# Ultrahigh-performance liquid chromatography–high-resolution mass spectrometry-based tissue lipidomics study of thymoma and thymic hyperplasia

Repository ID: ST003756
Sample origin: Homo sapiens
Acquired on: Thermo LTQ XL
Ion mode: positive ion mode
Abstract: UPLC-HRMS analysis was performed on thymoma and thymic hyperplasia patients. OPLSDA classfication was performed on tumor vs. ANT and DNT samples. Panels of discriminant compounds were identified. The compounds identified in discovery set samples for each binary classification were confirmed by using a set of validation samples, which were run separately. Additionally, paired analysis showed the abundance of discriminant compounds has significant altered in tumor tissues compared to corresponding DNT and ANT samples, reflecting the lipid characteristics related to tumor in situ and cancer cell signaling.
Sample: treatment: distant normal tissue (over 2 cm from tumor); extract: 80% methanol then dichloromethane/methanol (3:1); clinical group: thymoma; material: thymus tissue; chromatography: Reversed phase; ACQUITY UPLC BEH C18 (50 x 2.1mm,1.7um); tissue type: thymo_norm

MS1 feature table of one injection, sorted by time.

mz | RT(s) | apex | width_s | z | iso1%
788.676 | 122 | 5.7e3 | 11 | 1 | 65
739.603 | 122 | 5.3e3 | 5 | 1 | 66
481.329 | 122 | 5.0e3 | 7 | - | -
359.314 | 122 | 4.9e3 | 9 | - | -
809.567 | 122 | 4.8e3 | 8 | 1 | 60
760.644 | 122 | 4.7e3 | 5 | - | -
825.532 | 122 | 4.1e3 | 7 | - | -
874.576 | 122 | 3.6e3 | 60 | - | -
857.548 | 122 | 3.6e3 | 8 | 1 | 75
654.330 | 122 | 3.5e3 | 13 | - | -
869.560 | 122 | 3.3e3 | 7 | - | -
187.047 | 122 | 3.2e3 | 15 | - | -
762.567 | 122 | 3.1e3 | 5 | - | -
180.080 | 122 | 3.0e3 | 40 | - | -
429.278 | 123 | 5.5e4 | 10 | 1 | 15
489.335 | 123 | 3.1e4 | 10 | 1 | 18
443.267 | 123 | 3.1e4 | 10 | 1 | 16
184.985 | 123 | 1.5e4 | 68 | - | -
992.742 | 123 | 1.1e4 | 9 | 1 | 69
814.556 | 123 | 4.2e3 | 9 | - | -
769.669 | 124 | 2.6e4 | 10 | - | -
505.388 | 124 | 1.5e4 | 10 | 2 | 49
458.231 | 124 | 5.1e3 | 12 | - | -
511.253 | 124 | 4.4e3 | 11 | - | -
473.303 | 124 | 4.1e3 | 13 | - | -
404.372 | 124 | 3.4e3 | 10 | - | -
537.385 | 124 | 3.0e3 | 9 | - | -
368.424 | 125 | 7.0e4 | 9 | 1 | 16
377.344 | 125 | 5.9e3 | 10 | - | -
123.055 | 126 | 5.5e4 | 19 | - | -
948.717 | 126 | 1.6e4 | 8 | 1 | 41
479.371 | 126 | 8.3e3 | 8 | 1 | 21
478.387 | 126 | 6.3e3 | 8 | - | -
430.368 | 126 | 5.1e3 | 11 | - | -
180.101 | 126 | 4.8e3 | 30 | - | -
186.980 | 126 | 4.0e3 | 49 | - | -
504.404 | 127 | 1.7e4 | 9 | 1 | 19
540.424 | 127 | 6.0e3 | 8 | - | -
218.211 | 127 | 3.8e3 | 86 | - | -
503.407 | 127 | 3.7e3 | 10 | - | -
392.372 | 127 | 3.4e3 | 10 | - | -
483.375 | 128 | 1.7e4 | 8 | 2 | 39
114.065 | 128 | 1.4e4 | 304 | - | -
506.418 | 128 | 7.4e3 | 11 | 1 | 31
151.061 | 129 | 1.1e4 | 42 | - | -
1012.711 | 129 | 9.4e3 | 9 | 1 | 67
524.429 | 129 | 8.4e3 | 10 | 1 | 35
144.065 | 129 | 6.5e3 | 44 | - | -
198.635 | 129 | 3.1e3 | 8 | - | -
196.746 | 131 | 5.3e3 | 14 | - | -
492.403 | 131 | 5.0e3 | 9 | 1 | 32
478.175 | 131 | 4.8e3 | 8 | - | -
518.170 | 131 | 4.2e3 | 8 | - | -
904.690 | 132 | 2.0e4 | 8 | 1 | 43
1016.743 | 132 | 7.7e3 | 8 | 1 | 62
461.361 | 132 | 5.4e3 | 8 | 2 | 59
273.493 | 132 | 4.4e3 | 24 | - | -
117.138 | 133 | 6.9e4 | 58 | - | -
231.971 | 133 | 3.3e3 | 46 | - | -
172.152 | 133 | 3.1e3 | 14 | - | -
860.664 | 135 | 2.3e4 | 8 | 1 | 39
145.169 | 137 | 7.5e4 | 43 | - | -
968.685 | 137 | 1.0e4 | 9 | 1 | 52
431.176 | 137 | 3.5e3 | 8 | - | -
973.718 | 138 | 4.1e3 | 9 | 1 | 40
816.638 | 139 | 2.0e4 | 9 | 1 | 40
962.668 | 139 | 1.5e4 | 9 | 1 | 56
934.637 | 139 | 1.0e4 | 10 | 1 | 61
538.142 | 139 | 7.3e3 | 16 | - | -
508.433 | 141 | 4.0e3 | 11 | 1 | 25
123.091 | 142 | 7.9e3 | 59 | - | -
972.715 | 142 | 7.6e3 | 9 | - | -
130.158 | 143 | 3.4e4 | 272 | - | -
160.133 | 143 | 3.6e3 | 16 | - | -
115.122 | 144 | 3.6e4 | 50 | - | -
283.299 | 144 | 3.6e3 | 12 | - | -
123.055 | 145 | 5.5e4 | 19 | - | -
772.612 | 146 | 2.1e4 | 9 | 1 | 36
104.070 | 149 | 3.9e4 | 162 | - | -
702.211 | 149 | 9.8e3 | 9 | 1 | 38
182.985 | 149 | 8.4e3 | 113 | - | -
924.659 | 149 | 7.4e3 | 8 | 1 | 47
158.117 | 149 | 6.3e3 | 70 | - | -
196.747 | 149 | 5.9e3 | 20 | - | -
730.241 | 149 | 4.9e3 | 8 | 1 | 71
174.054 | 149 | 3.7e3 | 17 | - | -
532.185 | 149 | 3.3e3 | 12 | - | -
149.128 | 150 | 3.0e3 | 37 | - | -
728.586 | 151 | 1.9e4 | 9 | 1 | 51
928.689 | 151 | 9.0e3 | 8 | 1 | 48
150.112 | 153 | 8.2e3 | 45 | - | -
850.577 | 155 | 3.1e3 | 16 | - | -
184.073 | 156 | 3.1e4 | 164 | - | -
240.180 | 156 | 9.1e3 | 49 | - | -
196.745 | 156 | 5.5e3 | 5 | - | -
684.560 | 158 | 2.6e4 | 8 | 1 | 26
420.358 | 159 | 5.3e3 | 10 | - | -
117.138 | 160 | 7.2e4 | 27 | - | -
123.055 | 160 | 5.4e4 | 15 | - | -
139.050 | 160 | 5.3e3 | 42 | - | -
